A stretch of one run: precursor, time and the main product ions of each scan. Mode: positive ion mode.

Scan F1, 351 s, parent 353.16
95.085(417)
107.085(462)
109.065(447)
119.085(429)
133.101(419)
135.080(420)
145.101(464)
151.075(417)
159.117(452)
161.096(412)
173.132(409)
187.111(537)
229.122(566)
243.137(667)
271.133(717)
275.127(481)
289.143(942)
307.152(673)
317.137(877)
317.174(508)
335.148(1000)
353.157(967)

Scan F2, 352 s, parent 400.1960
107.085(153)
231.138(159)
255.138(208)
259.132(233)
273.148(337)
277.143(166)
283.132(171)
287.127(194)
291.158(199)
301.142(538)
301.179(152)
305.137(266)
319.153(700)
323.148(167)
329.137(286)
337.163(427)
347.148(633)
347.185(277)
351.143(199)
365.158(1000)
365.195(151)
383.169(566)

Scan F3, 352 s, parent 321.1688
109.065(236)
123.080(220)
145.101(244)
157.101(236)
159.117(240)
161.096(231)
173.096(242)
197.132(249)
201.127(326)
215.107(229)
215.142(259)
229.122(271)
243.137(261)
257.117(279)
257.153(472)
261.147(215)
275.128(258)
275.164(381)
285.148(460)
303.122(288)
303.158(779)
321.169(1000)

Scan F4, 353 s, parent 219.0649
91.054(59)
105.070(49)
115.054(47)
117.070(34)
119.085(35)
131.049(37)
131.085(63)
143.049(115)
145.101(84)
159.044(105)
159.080(65)
159.117(95)
160.052(299)
173.096(75)
173.132(73)
175.075(1000)
177.090(33)
187.039(221)
201.089(44)
201.126(44)
205.049(99)
219.065(184)

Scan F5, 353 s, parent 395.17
83.049(412)
107.085(391)
109.065(468)
119.085(419)
135.080(377)
145.101(403)
157.101(394)
159.117(423)
171.116(450)
187.112(431)
203.106(379)
229.122(373)
243.137(413)
257.153(386)
267.137(476)
271.132(481)
285.148(622)
313.143(610)
317.137(378)
331.153(808)
359.148(821)
377.158(1000)

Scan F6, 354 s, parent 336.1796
85.065(29)
93.070(23)
95.085(44)
107.085(129)
135.116(121)
145.102(30)
161.096(41)
163.112(131)
178.086(57)
188.070(46)
190.086(189)
255.137(27)
272.165(59)
273.148(35)
282.148(32)
290.177(23)
300.159(168)
301.142(60)
318.169(995)
318.243(31)
319.153(78)
336.179(1000)

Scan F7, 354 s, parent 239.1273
107.085(133)
109.065(92)
109.101(105)
111.044(87)
119.085(100)
123.080(193)
133.101(120)
135.080(90)
135.117(94)
137.059(120)
141.054(117)
147.116(120)
151.112(87)
161.096(139)
175.111(211)
179.106(190)
193.086(177)
193.122(524)
197.117(267)
203.106(99)
221.117(326)
239.127(1000)

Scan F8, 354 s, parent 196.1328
105.070(30)
107.085(25)
113.963(21)
122.096(31)
133.064(25)
136.075(21)
150.091(109)
150.127(35)
164.070(74)
178.122(1000)
196.133(771)

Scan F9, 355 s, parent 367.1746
107.085(376)
109.064(415)
123.080(370)
145.101(396)
157.101(399)
159.116(399)
171.116(411)
177.091(395)
217.122(385)
229.122(381)
243.138(424)
257.153(540)
261.148(374)
285.148(747)
303.122(371)
303.158(937)
313.143(445)
321.169(395)
331.153(808)
349.164(1000)
350.167(380)
367.173(928)

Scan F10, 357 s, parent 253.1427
93.070(125)
95.085(106)
97.065(243)
107.085(127)
109.065(96)
111.080(85)
119.085(102)
123.080(189)
133.101(105)
139.075(109)
147.117(119)
151.075(188)
151.111(140)
161.096(103)
165.127(87)
175.111(155)
189.127(230)
193.122(323)
207.138(916)
217.122(475)
235.132(1000)
253.143(793)

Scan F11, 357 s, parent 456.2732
93.070(43)
107.085(44)
110.096(54)
137.060(42)
163.075(59)
257.175(58)
258.185(385)
274.179(181)
329.171(45)
356.299(55)
357.166(79)
375.139(61)
375.183(73)
385.163(64)
402.242(129)
403.176(103)
420.253(258)
421.131(46)
421.190(95)
438.263(897)
447.346(50)
456.268(1000)

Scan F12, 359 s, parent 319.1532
119.085(148)
145.101(114)
147.080(103)
157.101(119)
171.116(152)
173.096(118)
185.132(119)
199.111(119)
213.126(155)
217.085(131)
217.122(99)
227.142(122)
255.137(185)
259.131(111)
263.091(202)
273.148(302)
277.143(99)
283.132(141)
283.168(140)
301.143(345)
301.179(172)
319.153(1000)

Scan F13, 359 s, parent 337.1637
107.085(296)
109.064(275)
119.085(273)
123.080(277)
145.101(310)
157.101(301)
159.117(289)
171.116(321)
173.096(292)
185.132(313)
227.142(339)
231.137(385)
245.153(414)
255.137(357)
259.132(337)
273.148(749)
277.143(273)
291.158(478)
301.142(681)
301.179(300)
319.153(941)
337.164(1000)

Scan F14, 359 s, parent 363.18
107.085(150)
119.085(211)
157.101(155)
161.096(149)
171.116(170)
183.117(145)
225.127(164)
239.143(161)
253.158(148)
271.135(146)
271.166(156)
281.153(263)
285.148(185)
299.127(159)
299.163(416)
303.159(186)
317.137(175)
317.174(230)
327.158(340)
345.133(240)
345.169(490)
363.180(1000)

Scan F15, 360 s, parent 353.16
107.085(418)
109.065(413)
119.085(399)
145.101(471)
159.117(507)
171.116(436)
173.096(438)
173.132(392)
187.111(447)
229.122(560)
243.138(472)
247.130(380)
261.148(439)
271.132(594)
289.142(1000)
307.154(493)
317.138(737)
317.174(477)
335.147(924)
335.185(441)
336.148(378)
353.157(884)

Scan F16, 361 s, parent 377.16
93.070(137)
107.085(175)
109.065(143)
119.086(135)
121.065(140)
145.101(156)
157.101(165)
171.116(133)
225.127(128)
229.122(130)
267.137(160)
271.132(144)
285.148(182)
295.132(162)
313.142(330)
313.179(176)
331.153(239)
341.136(166)
341.174(149)
359.149(404)
359.186(240)
377.157(1000)

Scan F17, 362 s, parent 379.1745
107.085(187)
109.065(182)
119.085(198)
133.101(188)
135.080(200)
145.101(179)
157.101(175)
161.096(175)
173.096(180)
187.111(175)
227.142(175)
255.137(228)
269.153(311)
273.148(182)
297.148(297)
301.143(207)
315.158(521)
325.142(196)
333.169(286)
343.153(475)
361.164(559)
379.173(1000)

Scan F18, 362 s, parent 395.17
93.070(362)
95.049(419)
107.085(470)
109.064(416)
119.085(385)
123.080(363)
145.101(473)
149.095(372)
157.101(422)
159.117(408)
163.075(366)
187.112(419)
243.138(454)
257.153(393)
271.132(389)
285.148(564)
313.142(680)
317.137(409)
331.153(750)
349.163(456)
359.148(767)
377.158(1000)

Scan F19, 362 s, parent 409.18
93.070(374)
95.049(355)
95.085(381)
119.085(315)
123.080(330)
131.085(326)
133.101(402)
135.080(356)
145.101(368)
157.101(330)
159.117(326)
171.117(349)
173.096(333)
281.153(332)
285.148(380)
299.163(338)
327.158(589)
345.169(735)
373.163(785)
391.174(853)
391.220(1000)
409.178(858)

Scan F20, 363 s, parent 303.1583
81.070(141)
105.070(150)
119.085(160)
143.085(145)
145.101(163)
157.101(223)
169.101(176)
171.117(181)
173.096(141)
183.116(157)
197.132(188)
215.142(150)
219.102(174)
225.127(162)
230.154(135)
239.143(177)
243.140(193)
245.177(252)
251.114(212)
257.154(291)
285.148(407)
303.159(1000)

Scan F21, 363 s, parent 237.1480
93.070(63)
107.085(57)
109.065(67)
119.085(54)
121.065(68)
121.101(54)
131.085(75)
133.101(50)
135.080(87)
137.059(68)
139.075(51)
145.101(49)
149.096(57)
159.117(274)
163.075(104)
177.091(59)
177.127(114)
181.085(150)
191.106(72)
219.101(55)
219.137(138)
237.148(1000)

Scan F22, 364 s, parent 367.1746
107.085(457)
109.065(532)
119.085(438)
135.080(387)
145.101(415)
157.101(444)
159.116(427)
161.096(378)
173.096(445)
175.112(412)
229.122(415)
243.137(604)
257.153(596)
285.148(832)
289.143(529)
303.158(990)
313.142(417)
321.168(609)
331.153(966)
332.153(422)
349.164(1000)
350.165(466)

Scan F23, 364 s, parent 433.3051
93.070(27)
95.085(22)
98.060(68)
105.070(18)
107.085(29)
109.065(22)
119.085(22)
121.101(21)
133.101(23)
145.101(22)
149.096(18)
157.101(20)
159.080(18)
164.107(241)
166.123(18)
173.096(18)
176.107(35)
369.164(19)
397.283(48)
415.169(26)
415.295(171)
433.306(1000)

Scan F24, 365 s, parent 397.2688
93.070(16)
98.096(58)
107.085(21)
152.143(29)
168.138(19)
182.154(66)
244.205(56)
261.232(35)
262.216(41)
279.242(767)
297.252(377)
361.248(25)
379.258(170)
397.269(1000)

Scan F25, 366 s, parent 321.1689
87.044(587)
107.085(201)
109.065(170)
133.101(166)
145.101(177)
157.101(211)
159.117(192)
161.096(160)
171.117(178)
187.111(199)
215.106(164)
215.143(199)
229.122(187)
243.137(220)
257.153(394)
261.148(180)
275.128(182)
275.164(259)
285.148(345)
303.122(192)
303.158(603)
321.169(1000)

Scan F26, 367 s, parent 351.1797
107.085(340)
109.065(276)
119.085(270)
133.101(270)
135.080(266)
157.101(294)
161.095(256)
171.116(320)
173.096(261)
199.112(277)
217.122(278)
245.153(277)
269.153(329)
273.148(284)
287.127(302)
287.163(531)
305.137(380)
305.174(364)
315.158(584)
333.132(460)
333.169(806)
351.178(1000)

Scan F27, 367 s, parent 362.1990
100.039(69)
110.060(130)
118.050(86)
128.070(40)
192.068(74)
210.079(40)
238.180(22)
262.180(22)
280.190(120)
298.200(1000)
344.188(69)
362.197(161)

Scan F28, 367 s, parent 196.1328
105.070(23)
107.085(23)
122.096(26)
133.064(22)
150.091(103)
150.127(31)
152.107(21)
178.122(1000)
196.133(723)

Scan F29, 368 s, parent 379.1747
93.070(168)
107.085(200)
109.065(167)
119.085(164)
123.080(148)
145.101(197)
157.101(146)
159.117(151)
161.096(158)
171.117(198)
173.096(149)
255.138(180)
269.153(287)
273.148(168)
287.163(214)
297.148(306)
301.142(172)
315.158(455)
333.169(269)
343.154(392)
361.164(515)
379.173(1000)

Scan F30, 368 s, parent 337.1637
107.085(186)
109.065(160)
119.085(171)
121.101(185)
145.101(189)
157.101(174)
159.117(215)
171.117(187)
175.112(179)
185.132(201)
213.127(203)
227.143(175)
231.137(238)
245.154(171)
255.138(222)
259.132(227)
273.148(409)
291.158(285)
301.143(339)
301.179(190)
319.153(551)
337.162(1000)

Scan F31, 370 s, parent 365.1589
93.070(369)
107.085(317)
109.065(395)
119.085(339)
121.101(310)
135.080(364)
145.101(337)
157.101(330)
171.116(388)
213.127(332)
255.138(416)
273.148(354)
283.132(311)
283.169(318)
301.143(549)
301.179(432)
319.153(460)
329.137(410)
329.174(484)
347.148(700)
347.186(523)
365.157(1000)

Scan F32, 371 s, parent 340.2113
79.054(187)
81.070(161)
91.054(307)
93.070(203)
105.070(215)
107.049(158)
117.070(203)
119.085(222)
129.070(156)
131.085(282)
133.065(130)
133.101(150)
143.085(152)
145.101(193)
157.101(142)
171.117(131)
286.179(210)
304.190(511)
305.137(176)
322.201(1000)
323.148(153)
340.214(128)

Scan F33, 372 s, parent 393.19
93.070(234)
95.049(230)
95.085(257)
107.085(277)
119.086(271)
121.101(243)
149.096(245)
157.101(229)
185.132(227)
187.111(234)
199.111(253)
269.154(226)
283.168(292)
311.163(339)
315.157(252)
329.174(479)
347.149(244)
347.181(245)
357.169(379)
375.135(353)
375.182(459)
393.189(1000)

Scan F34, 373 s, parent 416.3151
81.070(10)
95.085(10)
158.096(11)
160.112(43)
184.112(19)
186.127(232)
188.143(28)
198.127(10)
200.143(18)
212.143(25)
214.159(18)
215.166(25)
226.159(106)
228.174(16)
335.148(16)
345.169(13)
363.183(17)
380.294(17)
381.146(13)
381.195(16)
398.306(23)
416.316(1000)

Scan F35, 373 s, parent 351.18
93.070(209)
107.085(268)
109.065(214)
119.085(211)
133.101(232)
145.101(210)
157.101(216)
159.116(244)
161.096(214)
173.096(224)
187.111(208)
213.127(217)
227.143(218)
245.153(226)
269.153(292)
287.128(234)
287.163(418)
305.173(270)
315.158(460)
333.131(254)
333.169(599)
351.176(1000)

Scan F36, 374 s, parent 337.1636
109.065(287)
119.085(278)
121.101(296)
145.101(308)
161.096(236)
171.117(301)
185.132(277)
187.111(248)
203.106(280)
213.127(249)
217.122(271)
227.143(250)
231.137(357)
245.153(352)
255.138(383)
259.132(282)
273.148(621)
291.159(367)
301.143(511)
319.153(903)
319.190(272)
337.165(1000)

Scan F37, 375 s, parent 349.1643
107.085(195)
109.064(180)
121.101(197)
145.101(206)
157.101(185)
171.116(227)
183.116(191)
187.112(204)
225.128(191)
229.122(214)
239.143(220)
243.137(278)
257.153(310)
267.138(183)
271.132(185)
285.148(483)
289.143(185)
303.158(393)
313.142(371)
331.153(602)
331.190(275)
349.163(1000)

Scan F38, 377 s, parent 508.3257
79.054(12)
81.034(17)
81.070(20)
82.065(14)
91.054(13)
93.070(38)
95.049(11)
95.085(15)
105.070(16)
109.065(16)
110.096(541)
150.127(17)
416.315(45)
434.326(99)
454.297(14)
462.319(12)
472.305(143)
490.315(518)
508.326(1000)

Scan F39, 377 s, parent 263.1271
83.049(163)
105.070(252)
107.085(147)
121.065(216)
131.085(165)
133.064(159)
133.101(178)
135.080(275)
145.101(140)
151.075(552)
157.101(173)
161.096(149)
171.116(185)
175.111(281)
189.127(271)
199.111(213)
203.106(189)
217.122(1000)
235.132(222)
245.116(214)
245.152(149)
263.127(608)

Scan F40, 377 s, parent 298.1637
105.070(23)
121.064(34)
133.101(20)
135.080(66)
151.075(119)
175.111(27)
179.070(32)
189.127(51)
193.122(33)
199.111(27)
217.122(312)
235.133(165)
263.127(455)
281.138(1000)

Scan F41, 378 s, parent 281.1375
107.085(252)
109.065(206)
119.085(238)
121.065(232)
133.101(283)
135.080(289)
147.117(215)
151.075(309)
157.101(219)
161.096(238)
171.116(194)
175.111(330)
189.127(245)
203.106(275)
217.122(780)
221.117(283)
235.132(571)
245.117(252)
245.153(189)
263.127(734)
263.163(221)
281.137(1000)

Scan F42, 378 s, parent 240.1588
83.049(147)
93.070(108)
95.085(97)
97.065(36)
109.065(37)
111.080(197)
113.059(88)
121.065(101)
123.080(135)
125.059(33)
125.096(42)
139.075(258)
149.059(210)
159.117(55)
163.111(45)
165.091(31)
167.070(109)
177.127(157)
205.122(408)
208.133(69)
223.133(1000)
240.158(242)

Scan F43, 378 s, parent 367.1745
95.049(383)
107.085(402)
109.065(414)
119.085(441)
121.101(384)
145.101(403)
149.096(420)
161.096(398)
177.091(393)
187.112(427)
257.153(616)
271.132(378)
285.148(805)
289.142(443)
303.158(1000)
313.142(423)
321.166(546)
331.153(824)
332.155(483)
349.164(956)
350.165(395)
367.172(713)

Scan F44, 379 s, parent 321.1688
107.085(227)
109.065(219)
119.085(200)
145.101(275)
157.101(238)
159.116(185)
171.116(221)
173.096(209)
175.111(189)
187.112(201)
201.127(188)
215.143(249)
217.122(192)
229.122(203)
243.138(288)
257.152(446)
261.148(438)
275.164(372)
285.148(385)
303.123(182)
303.159(734)
321.169(1000)

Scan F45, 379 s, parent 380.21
137.096(47)
145.101(47)
165.090(50)
197.132(73)
205.122(74)
215.143(75)
219.138(60)
243.137(53)
251.164(625)
261.148(109)
279.158(1000)
281.153(53)
299.166(95)
303.158(48)
317.138(63)
317.174(83)
327.159(189)
345.132(77)
345.169(285)
362.252(679)
363.142(105)
363.180(191)

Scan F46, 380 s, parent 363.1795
107.085(169)
119.085(189)
145.101(164)
157.101(191)
159.117(147)
171.116(158)
173.096(162)
197.132(149)
229.122(155)
239.143(152)
257.153(160)
271.135(168)
271.168(224)
281.153(241)
285.148(155)
299.163(381)
317.138(162)
317.175(271)
327.158(329)
345.132(196)
345.169(517)
363.180(1000)

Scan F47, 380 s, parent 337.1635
93.070(230)
107.085(275)
119.085(253)
123.080(251)
133.101(224)
145.101(260)
157.101(276)
159.117(250)
161.096(239)
213.127(241)
227.143(231)
231.137(303)
245.153(361)
255.137(291)
259.132(323)
273.148(624)
291.158(467)
301.142(487)
301.179(228)
319.153(812)
319.190(274)
337.163(1000)

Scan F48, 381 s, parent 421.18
93.069(239)
95.049(216)
105.070(227)
107.085(330)
109.065(278)
119.085(271)
133.101(297)
135.080(240)
145.101(271)
157.101(245)
161.095(251)
173.095(249)
199.112(222)
255.137(217)
297.148(224)
311.164(291)
339.158(243)
357.168(372)
375.178(290)
385.159(291)
403.171(529)
421.183(1000)

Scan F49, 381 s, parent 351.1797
95.049(337)
107.085(323)
109.065(350)
119.086(297)
133.101(283)
135.080(291)
145.101(352)
149.096(393)
157.101(300)
159.117(298)
165.091(294)
171.117(335)
173.096(305)
199.112(272)
269.153(370)
273.147(310)
287.163(692)
305.174(353)
315.158(592)
333.131(310)
333.169(704)
351.179(1000)

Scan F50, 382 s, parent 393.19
81.070(239)
93.070(255)
105.070(240)
107.085(298)
109.065(246)
119.085(292)
121.101(240)
131.085(259)
145.101(364)
157.101(264)
159.117(306)
183.116(239)
255.137(233)
269.153(246)
283.168(251)
311.163(460)
329.137(370)
329.174(439)
357.169(429)
375.138(353)
375.179(540)
393.189(1000)

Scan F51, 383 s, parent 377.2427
81.070(34)
83.060(46)
85.065(35)
93.070(41)
105.070(42)
107.085(45)
109.065(32)
109.076(48)
119.085(35)
123.091(37)
145.101(35)
147.091(33)
149.107(49)
175.123(69)
313.142(41)
327.206(173)
331.153(41)
345.216(50)
359.149(48)
359.186(46)
359.232(513)
377.242(1000)

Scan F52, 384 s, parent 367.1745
107.085(548)
119.085(520)
133.101(545)
135.080(896)
145.101(519)
157.101(546)
159.117(662)
187.111(516)
215.106(535)
243.138(577)
271.133(567)
271.169(933)
285.148(867)
289.143(561)
303.158(897)
321.170(583)
331.152(917)
332.155(607)
335.169(949)
349.164(961)
350.165(525)
367.172(1000)

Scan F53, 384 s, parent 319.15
107.085(128)
131.085(149)
133.101(125)
143.085(124)
145.101(178)
157.101(160)
159.116(154)
171.116(177)
185.132(155)
199.111(123)
213.127(189)
227.143(148)
245.152(146)
255.137(252)
259.132(143)
273.148(313)
273.184(150)
283.132(149)
283.168(182)
301.143(362)
301.179(311)
319.152(1000)

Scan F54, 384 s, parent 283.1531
93.070(442)
95.085(474)
97.065(466)
99.044(407)
107.085(685)
109.065(459)
121.101(469)
133.101(549)
145.101(416)
149.096(411)
155.106(569)
159.116(479)
163.111(432)
181.086(543)
187.111(423)
205.122(744)
219.138(742)
223.131(597)
225.111(422)
247.132(598)
265.143(1000)
265.179(572)

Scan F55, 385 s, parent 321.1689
107.085(255)
109.065(191)
123.080(192)
133.101(193)
135.080(209)
145.101(224)
157.101(219)
159.117(203)
161.096(211)
173.096(195)
175.112(225)
187.111(201)
219.101(200)
229.123(215)
243.138(251)
257.153(419)
261.148(462)
275.164(413)
285.148(349)
303.158(863)
303.197(271)
321.169(1000)

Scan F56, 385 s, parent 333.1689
93.070(171)
107.085(144)
109.065(170)
119.085(174)
135.080(167)
145.101(182)
149.096(304)
151.039(183)
157.101(192)
159.116(159)
163.112(157)
171.117(163)
209.117(173)
213.127(144)
227.143(152)
241.158(146)
269.153(265)
273.148(146)
287.163(371)
297.148(270)
315.158(574)
333.168(1000)

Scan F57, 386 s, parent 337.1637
107.085(189)
109.065(213)
119.085(187)
135.080(198)
145.101(239)
157.101(187)
159.117(207)
171.116(211)
185.132(198)
199.112(193)
213.127(203)
231.137(270)
245.153(291)
255.137(238)
259.133(219)
273.148(460)
291.158(348)
301.142(381)
301.179(199)
319.153(577)
319.189(187)
337.163(1000)

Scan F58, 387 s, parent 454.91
78.940(106)
87.008(39)
104.956(58)
107.085(36)
109.065(43)
109.101(38)
117.964(105)
118.971(122)
119.085(37)
121.065(33)
122.890(50)
152.933(134)
153.940(404)
194.943(47)
195.951(34)
196.882(51)
232.858(1000)
246.873(68)
392.895(109)
420.172(45)
447.344(54)
454.916(176)

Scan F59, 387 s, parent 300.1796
95.085(67)
97.065(89)
107.085(78)
113.059(82)
113.096(174)
123.080(60)
125.096(64)
153.091(50)
155.106(551)
177.127(52)
181.086(211)
181.122(97)
205.122(89)
207.101(106)
210.148(49)
219.138(68)
223.133(340)
225.112(232)
247.132(111)
265.143(420)
283.153(1000)
300.179(56)

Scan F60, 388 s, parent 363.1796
81.070(214)
93.070(200)
119.086(186)
131.085(196)
133.101(198)
135.080(196)
145.101(189)
171.116(217)
175.111(181)
243.137(176)
245.116(186)
259.132(185)
271.168(239)
281.153(220)
285.148(215)
287.128(271)
299.163(468)
317.174(323)
327.158(404)
345.169(708)
346.205(188)
363.181(1000)

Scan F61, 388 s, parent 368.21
119.085(38)
159.116(32)
171.117(32)
190.159(1000)
227.143(42)
231.137(38)
243.138(36)
245.153(45)
259.131(37)
259.169(41)
269.153(54)
287.127(44)
287.163(102)
291.158(38)
305.137(62)
305.174(82)
315.158(114)
333.132(94)
333.169(215)
333.206(39)
351.143(98)
351.180(161)

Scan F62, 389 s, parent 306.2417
81.070(76)
83.085(25)
84.044(26)
93.070(45)
95.085(137)
98.096(20)
102.055(77)
107.085(69)
109.101(132)
119.085(22)
121.101(53)
123.117(68)
135.116(49)
149.132(28)
163.148(148)
170.117(80)
181.158(40)
246.221(54)
262.252(27)
264.231(57)
274.216(19)
306.242(1000)

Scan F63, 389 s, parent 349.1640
107.085(290)
109.065(215)
119.085(278)
145.101(224)
157.101(253)
159.116(259)
161.096(241)
171.116(216)
197.132(252)
239.143(227)
243.137(265)
257.153(346)
267.138(228)
271.131(229)
285.148(549)
285.184(244)
303.158(543)
313.142(364)
313.178(294)
331.153(723)
331.190(515)
349.163(1000)
